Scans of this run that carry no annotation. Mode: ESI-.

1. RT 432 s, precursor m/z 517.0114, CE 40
112.9845 100% | 129.0921 28% | 174.9567 22% | 213.7783 33% | 213.8110 14% | 242.9470 13% | 244.9456 13% | 300.9868 37% | 313.2380 57% | 335.2193 53% | 381.2307 32% | 456.9963 15% | 476.9995 14% | 517.0079 38%

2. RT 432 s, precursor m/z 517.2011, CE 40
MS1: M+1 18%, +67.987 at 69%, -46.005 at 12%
112.9845 100% | 129.0924 20% | 146.9628 14% | 152.9966 12% | 174.9577 18% | 180.9733 11% | 183.1407 17% | 233.2291 9% | 301.0071 38% | 313.2384 49% | 335.2214 42% | 381.2262 41% | 466.3668 8% | 477.0157 12%

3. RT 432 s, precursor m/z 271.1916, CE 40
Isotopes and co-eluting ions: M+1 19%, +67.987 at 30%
85.0651 14% | 141.1294 26% | 154.9936 20% | 155.1459 28% | 197.1932 41% | 202.9944 26% | 204.9892 70% | 211.0025 15% | 214.7475 100% | 223.0010 22% | 227.2044 43% | 230.9879 16% | 231.0103 16% | 250.9935 56%

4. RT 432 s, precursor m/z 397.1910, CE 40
90.9332 8% | 118.9659 7% | 160.9778 15% | 214.8007 38% | 214.8265 8% | 240.9933 7% | 283.0898 7% | 285.1016 19% | 290.9864 17% | 301.0086 6% | 336.9943 7% | 356.9886 18% | 376.9942 22% | 397.1888 100%

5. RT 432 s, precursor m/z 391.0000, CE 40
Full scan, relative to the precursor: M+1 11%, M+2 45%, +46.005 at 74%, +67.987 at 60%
53.9807 9% | 232.7921 11% | 266.9893 11% | 300.9843 28% | 302.9916 25% | 304.9536 9% | 304.9884 41% | 330.9847 14% | 343.0039 12% | 350.9857 48% | 370.9879 27% | 390.9995 100%

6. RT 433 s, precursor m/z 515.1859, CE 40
112.9844 5% | 118.9663 4% | 146.9603 46% | 174.9554 100% | 214.9531 13% | 242.9435 46% | 300.9993 4% | 310.9312 15%

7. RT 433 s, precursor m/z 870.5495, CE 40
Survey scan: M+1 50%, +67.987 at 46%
250.2637 29% | 276.1637 30% | 300.9967 100% | 305.6794 27% | 792.2105 36% | 857.1202 29%

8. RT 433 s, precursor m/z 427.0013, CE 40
86.9858 19% | 112.9844 100% | 154.9747 27% | 214.2658 31% | 222.9633 52% | 290.9527 22% | 290.9901 14% | 299.1413 13% | 300.9985 54% | 346.9970 14% | 367.0019 13% | 387.0002 23% | 406.9967 41% | 426.9978 86%

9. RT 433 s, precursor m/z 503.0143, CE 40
60.0863 8% | 119.0229 7% | 214.9537 100% | 299.1297 9% | 301.0025 25% | 392.2151 8% | 425.7387 8% | 462.9968 16% | 483.0216 10%

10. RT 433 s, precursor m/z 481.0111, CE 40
62.0884 23% | 112.9860 26% | 233.8094 23% | 255.2359 87% | 299.1656 47% | 301.0020 95% | 313.0801 30% | 380.9854 23% | 396.3529 22% | 421.0028 36% | 440.9952 46% | 461.0057 30% | 481.0050 100%

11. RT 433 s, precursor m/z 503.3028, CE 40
122.8485 13% | 199.0997 13% | 213.7868 32% | 213.8283 93% | 213.8646 26% | 299.1299 17% | 300.9890 39% | 399.2578 33% | 463.0032 26% | 483.0069 25% | 503.3044 100%

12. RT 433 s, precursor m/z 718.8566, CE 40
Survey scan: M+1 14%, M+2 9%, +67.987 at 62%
95.9687 19% | 126.9829 20% | 158.9551 20% | 160.7987 18% | 300.9658 41% | 301.0072 100% | 502.0021 24% | 710.3806 46%

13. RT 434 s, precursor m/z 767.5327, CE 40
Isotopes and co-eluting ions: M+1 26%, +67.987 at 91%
113.0246 6% | 181.2326 6% | 213.9548 100% | 255.2346 8% | 279.2375 10% | 282.8774 6% | 300.9880 24% | 379.4569 6% | 431.3569 7% | 433.5316 6%

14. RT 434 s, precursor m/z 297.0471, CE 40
92.9273 14% | 132.9814 17% | 149.0088 53% | 160.9770 24% | 190.9930 13% | 228.9915 25% | 229.1831 12% | 248.9979 16% | 256.9825 47% | 264.9878 25% | 268.9855 10% | 276.9887 44% | 281.0183 12% | 297.0511 100%

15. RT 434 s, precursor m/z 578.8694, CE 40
78.9580 12% | 102.9557 100% | 112.9856 41% | 223.1546 11% | 225.9142 11% | 238.9306 55% | 248.9649 13% | 293.2155 15% | 300.9757 39% | 301.0159 20% | 306.9240 50% | 322.1160 11% | 374.9164 12% | 518.2968 21%

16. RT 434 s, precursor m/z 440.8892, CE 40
106.9233 8% | 146.9601 63% | 174.9552 100% | 300.9916 25% | 304.9138 90% | 312.9949 9% | 380.9823 15% | 400.9962 14% | 420.9977 15% | 435.9092 7%

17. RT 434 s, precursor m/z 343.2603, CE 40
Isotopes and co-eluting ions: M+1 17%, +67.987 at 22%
56.0497 3% | 161.0927 7% | 198.1859 23% | 213.9030 8% | 213.9293 10% | 224.2048 3% | 262.9976 3% | 269.2638 4% | 281.2600 17% | 299.2750 3% | 300.9740 4% | 302.9916 5% | 322.9944 4% | 343.2599 100%

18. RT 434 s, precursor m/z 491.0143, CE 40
108.9902 8% | 163.2015 6% | 174.9579 7% | 213.8352 100% | 213.8601 11% | 218.9839 11% | 286.2869 7% | 300.9873 29% | 345.1471 6% | 392.4677 6% | 451.0085 7% | 471.0007 11% | 491.0077 28%

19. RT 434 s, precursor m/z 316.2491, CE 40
68.0680 2% | 112.9845 100% | 146.0844 2% | 180.9723 9% | 215.0856 8% | 215.1123 16% | 248.9631 2% | 300.9777 5% | 302.1328 2%

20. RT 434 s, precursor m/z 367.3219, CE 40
177.0913 62% | 180.9906 8% | 231.1781 8% | 240.9920 9% | 278.9891 7% | 299.1294 23% | 299.1622 94% | 300.9966 19% | 306.9848 9% | 321.3145 28% | 326.9955 23% | 346.9982 21% | 349.2721 13% | 367.3217 100%

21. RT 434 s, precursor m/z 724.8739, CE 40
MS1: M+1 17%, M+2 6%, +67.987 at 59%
62.4569 26% | 65.5083 9% | 128.1807 10% | 205.9098 10% | 213.4477 99% | 213.4741 100% | 300.9912 57% | 399.0712 10%

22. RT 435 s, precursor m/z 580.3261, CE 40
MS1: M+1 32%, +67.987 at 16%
78.9581 11% | 137.8362 7% | 147.0810 7% | 181.0713 6% | 195.1398 8% | 215.9127 52% | 215.9378 10% | 224.0721 10% | 277.2222 18% | 295.2265 46% | 300.9813 14% | 383.7889 6% | 517.7769 6% | 520.3049 100%

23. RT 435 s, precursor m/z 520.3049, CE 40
78.9584 12% | 112.9845 100% | 152.9963 4% | 180.9749 10% | 195.1408 8% | 213.8229 52% | 224.0721 6% | 248.9605 29% | 277.2219 10% | 295.2279 48% | 300.9763 11% | 301.0175 5% | 316.9523 13% | 520.3039 64%

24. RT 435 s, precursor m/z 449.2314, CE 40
78.9579 49% | 112.9846 29% | 152.9951 100% | 174.9570 12% | 214.1845 72% | 300.9917 23% | 302.9915 6% | 313.2397 23% | 335.2255 15% | 381.2296 17% | 388.9911 12% | 408.9994 15% | 428.9999 16% | 449.2308 62%

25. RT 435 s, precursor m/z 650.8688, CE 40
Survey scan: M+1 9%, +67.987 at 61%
78.9426 8% | 100.9424 9% | 146.9607 12% | 174.9573 20% | 215.1319 100% | 301.0077 15% | 310.9381 10% | 318.8928 9% | 345.9853 11% | 569.0581 11%

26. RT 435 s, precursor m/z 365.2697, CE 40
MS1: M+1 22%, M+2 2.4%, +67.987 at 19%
132.9807 3% | 160.9759 3% | 228.9642 3% | 278.9870 2% | 300.9885 4% | 344.9820 3% | 347.2595 100% | 365.2710 67%

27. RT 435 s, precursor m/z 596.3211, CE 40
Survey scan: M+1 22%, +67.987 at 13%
78.9580 42% | 152.9959 18% | 168.0439 13% | 195.1418 12% | 207.8127 12% | 216.9147 54% | 223.1359 14% | 224.0700 16% | 293.2123 100% | 300.9729 11% | 301.0045 11% | 307.2290 15% | 518.2984 33% | 536.3099 20%

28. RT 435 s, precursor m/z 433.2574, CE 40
123.0456 9% | 132.9798 9% | 152.9972 20% | 300.9965 14% | 315.1610 16% | 324.9933 13% | 347.2592 77% | 352.9942 12% | 365.2718 53% | 369.2461 13% | 373.0004 13% | 387.2517 100% | 392.9955 26% | 412.9931 19%

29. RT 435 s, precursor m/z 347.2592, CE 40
75.9030 2% | 230.7980 2% | 240.9923 6% | 252.2838 2% | 278.9899 8% | 286.9974 3% | 298.9951 3% | 300.9877 7% | 303.2743 3% | 306.9871 9% | 326.9867 13% | 347.2598 100%

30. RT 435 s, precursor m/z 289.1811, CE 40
71.0492 8% | 112.9856 20% | 119.0860 9% | 130.9824 34% | 146.9602 39% | 158.9774 31% | 174.9556 74% | 200.9964 9% | 221.1200 13% | 228.9916 21% | 240.9921 26% | 248.9990 18% | 268.9870 23% | 289.1805 100%

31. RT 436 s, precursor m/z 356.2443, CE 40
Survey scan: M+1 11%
67.0173 5% | 108.0922 5% | 175.1136 7% | 260.1116 5% | 288.0516 6% | 288.0858 100% | 288.2330 7% | 300.9972 41%

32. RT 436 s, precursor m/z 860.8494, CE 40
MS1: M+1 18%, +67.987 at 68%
214.0857 14% | 214.1104 100% | 301.0056 19% | 386.3180 8% | 699.7092 8% | 723.3345 7%

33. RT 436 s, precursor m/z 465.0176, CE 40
57.9337 29% | 62.9362 36% | 78.9587 40% | 96.1326 28% | 96.9601 92% | 152.9966 93% | 236.0491 34% | 300.9767 94% | 397.1971 100% | 404.9843 35% | 425.0018 94%

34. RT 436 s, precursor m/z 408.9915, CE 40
143.9888 20% | 152.9961 25% | 185.0030 22% | 252.9954 20% | 301.0042 57% | 302.9907 32% | 329.0095 21% | 348.9946 23% | 368.9822 44% | 388.9979 100%

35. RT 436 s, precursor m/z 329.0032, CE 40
76.0090 23% | 90.9329 35% | 166.0450 21% | 192.9306 40% | 240.9927 74% | 248.9995 27% | 268.9842 43% | 276.1874 21% | 288.9895 100% | 308.9991 38%

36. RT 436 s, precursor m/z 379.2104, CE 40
118.9652 5% | 146.9603 49% | 174.9554 100% | 216.2583 4% | 242.9435 25% | 311.2226 6% | 338.9849 2% | 379.2063 2%

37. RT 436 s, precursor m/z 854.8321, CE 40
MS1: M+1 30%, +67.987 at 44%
60.9123 23% | 70.9300 23% | 107.1239 22% | 263.1052 28% | 300.9731 100% | 301.0156 46% | 710.5285 35%

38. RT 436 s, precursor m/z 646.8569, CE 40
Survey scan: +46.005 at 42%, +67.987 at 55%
149.9909 7% | 194.2348 7% | 202.1118 6% | 214.1344 100% | 300.9772 18% | 430.3033 5%

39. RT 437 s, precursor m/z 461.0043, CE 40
69.9883 15% | 83.0984 15% | 96.9885 14% | 139.0401 29% | 152.9960 26% | 300.9651 27% | 301.0073 74% | 421.0008 27% | 440.9986 21% | 461.0007 100%

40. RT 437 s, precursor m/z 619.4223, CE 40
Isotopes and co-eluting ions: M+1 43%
73.0515 8% | 201.8736 8% | 214.1986 35% | 214.2245 100% | 265.8602 8% | 300.9751 26% | 460.2031 11%

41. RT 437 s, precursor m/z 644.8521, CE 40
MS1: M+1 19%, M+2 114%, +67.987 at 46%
64.4561 27% | 168.1004 29% | 221.6884 55% | 221.7092 43% | 257.4384 26% | 300.9921 100% | 376.6071 30% | 510.2200 30%

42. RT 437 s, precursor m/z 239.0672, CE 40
102.9557 62% | 112.9854 4% | 151.0771 3% | 171.1395 3% | 179.0727 3% | 190.9940 5% | 198.9831 3% | 199.0016 3% | 207.0409 16% | 209.0700 3% | 218.9898 6% | 219.0100 3% | 223.0281 23% | 239.0674 100%

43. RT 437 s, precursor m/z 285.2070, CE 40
78.9580 21% | 120.9612 20% | 148.9568 41% | 155.1443 8% | 178.9939 12% | 216.9452 10% | 216.9888 20% | 224.9984 5% | 240.2962 3% | 244.9828 20% | 256.9853 6% | 264.9934 27% | 285.2072 100%

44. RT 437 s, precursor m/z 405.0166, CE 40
214.0503 100% | 229.2506 6% | 240.9925 11% | 260.9988 7% | 278.9885 8% | 300.9776 17% | 301.0174 12% | 316.9893 9% | 324.9948 14% | 345.0011 8% | 364.9959 21% | 384.9380 8% | 385.0031 20%

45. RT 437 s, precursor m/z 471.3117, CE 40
109.0653 49% | 112.9859 19% | 119.0910 17% | 193.0851 23% | 300.9813 66% | 370.9976 19% | 390.9882 32% | 403.2132 33% | 450.9936 30% | 471.3121 100%

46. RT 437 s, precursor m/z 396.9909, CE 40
68.9946 15% | 192.9301 23% | 217.1562 100% | 240.9903 14% | 257.0725 20% | 285.0699 35% | 288.9927 14% | 290.9905 34% | 300.9876 31% | 316.9862 15% | 329.2389 19% | 337.0007 17% | 356.9875 46% | 376.9944 56%

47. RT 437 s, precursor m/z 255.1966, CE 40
78.9583 11% | 92.9954 14% | 128.9960 9% | 166.9933 6% | 178.9946 8% | 186.9403 15% | 187.0017 8% | 194.9890 11% | 206.9888 10% | 214.9923 27% | 217.1269 9% | 217.1628 12% | 235.0030 22% | 255.2003 100%

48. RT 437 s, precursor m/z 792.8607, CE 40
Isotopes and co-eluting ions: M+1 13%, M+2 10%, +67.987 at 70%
102.8550 12% | 215.1393 34% | 215.1646 100% | 291.7609 15% | 300.9907 40% | 683.9097 12% | 760.4803 12%

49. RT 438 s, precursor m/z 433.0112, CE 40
131.0833 42% | 152.9970 32% | 160.9769 42% | 216.8976 100% | 216.9250 99% | 300.9944 53% | 315.1611 36% | 347.2648 79% | 364.9888 29% | 365.2747 40% | 369.2462 27% | 387.2580 99% | 393.0046 28% | 412.9927 40%

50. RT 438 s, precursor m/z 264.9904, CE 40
96.9590 100% | 112.9854 7% | 176.9966 3% | 178.9935 8% | 197.0032 3% | 214.8080 25% | 216.9889 18% | 217.0100 2% | 222.0789 3% | 224.9993 3% | 244.9831 18% | 264.9879 37%

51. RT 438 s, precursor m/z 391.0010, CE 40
53.0701 9% | 206.0269 10% | 254.9291 9% | 254.9890 15% | 266.9902 11% | 282.2401 10% | 300.9712 22% | 301.0119 22% | 302.9896 13% | 304.9868 26% | 330.9883 16% | 350.9923 21% | 370.9989 29% | 390.9971 100%

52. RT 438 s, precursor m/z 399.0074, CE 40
90.8956 21% | 127.9816 22% | 127.9911 23% | 131.9430 20% | 136.9022 23% | 262.9957 59% | 278.9901 21% | 290.9878 39% | 300.9924 100% | 330.9854 67% | 338.9910 50% | 358.9994 52% | 364.1501 28% | 378.9936 78%

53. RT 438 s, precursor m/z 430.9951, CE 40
97.0567 14% | 114.9880 19% | 130.9840 46% | 158.9777 100% | 226.9662 65% | 282.9984 30% | 300.9686 42% | 301.0121 57% | 302.9911 14% | 350.9927 26% | 370.9966 17% | 383.9143 13% | 390.9911 25% | 430.9985 74%

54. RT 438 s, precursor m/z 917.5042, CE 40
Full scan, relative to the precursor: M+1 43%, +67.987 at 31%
135.0929 17% | 163.8737 18% | 216.8439 43% | 216.8695 100% | 244.1005 16% | 300.9860 48% | 312.0425 18% | 460.2038 22%

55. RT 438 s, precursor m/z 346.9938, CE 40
63.9027 19% | 202.7699 18% | 240.9917 37% | 245.1312 19% | 266.9917 23% | 278.9889 47% | 286.9989 21% | 300.9904 39% | 306.9801 100% | 326.9941 86%

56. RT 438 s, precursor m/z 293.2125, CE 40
79.9563 23% | 89.0233 40% | 96.9589 43% | 157.0110 32% | 178.9933 6% | 197.1204 15% | 225.1859 18% | 236.1077 7% | 245.1540 8% | 252.9888 17% | 265.1805 6% | 272.9991 11% | 275.2032 8% | 293.2162 100%

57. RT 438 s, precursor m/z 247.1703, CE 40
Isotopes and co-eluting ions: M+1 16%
110.9746 4% | 140.9964 1% | 150.9534 3% | 178.9499 3% | 178.9641 1% | 178.9918 3% | 183.0139 1% | 198.9994 2% | 206.9876 3% | 207.0084 1% | 215.9362 2% | 215.9628 2% | 226.9924 5% | 247.1703 100%

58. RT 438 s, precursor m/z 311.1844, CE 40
118.9652 8% | 146.9603 53% | 171.1020 2% | 174.9554 100% | 242.9438 8% | 243.1965 20% | 290.9835 2% | 293.2123 2% | 300.9780 2% | 311.1810 9%

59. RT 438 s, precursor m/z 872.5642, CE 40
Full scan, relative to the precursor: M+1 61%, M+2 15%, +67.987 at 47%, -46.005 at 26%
66.9665 10% | 183.8514 13% | 300.9618 22% | 301.0029 100% | 387.0799 12% | 710.8947 24% | 711.0222 18% | 773.2949 15%

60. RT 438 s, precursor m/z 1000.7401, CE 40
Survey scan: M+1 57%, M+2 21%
78.9578 14% | 279.2327 88% | 300.9926 100% | 399.4152 11% | 551.7114 11% | 710.3685 26% | 1000.7404 57%

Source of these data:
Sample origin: Triticum aestivum
Acquired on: Thermo Q Exactive HF-X Orbitrap
Sample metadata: method: negative polarity, C18; extract: 80% methanol; material: grain; strain: Zhengmai 7698; chromatography: Reversed phase; Thermo Hypersil GOLD C18 (100 x 2.1mm, 1.9um); sample source: wheat grains
Dataset: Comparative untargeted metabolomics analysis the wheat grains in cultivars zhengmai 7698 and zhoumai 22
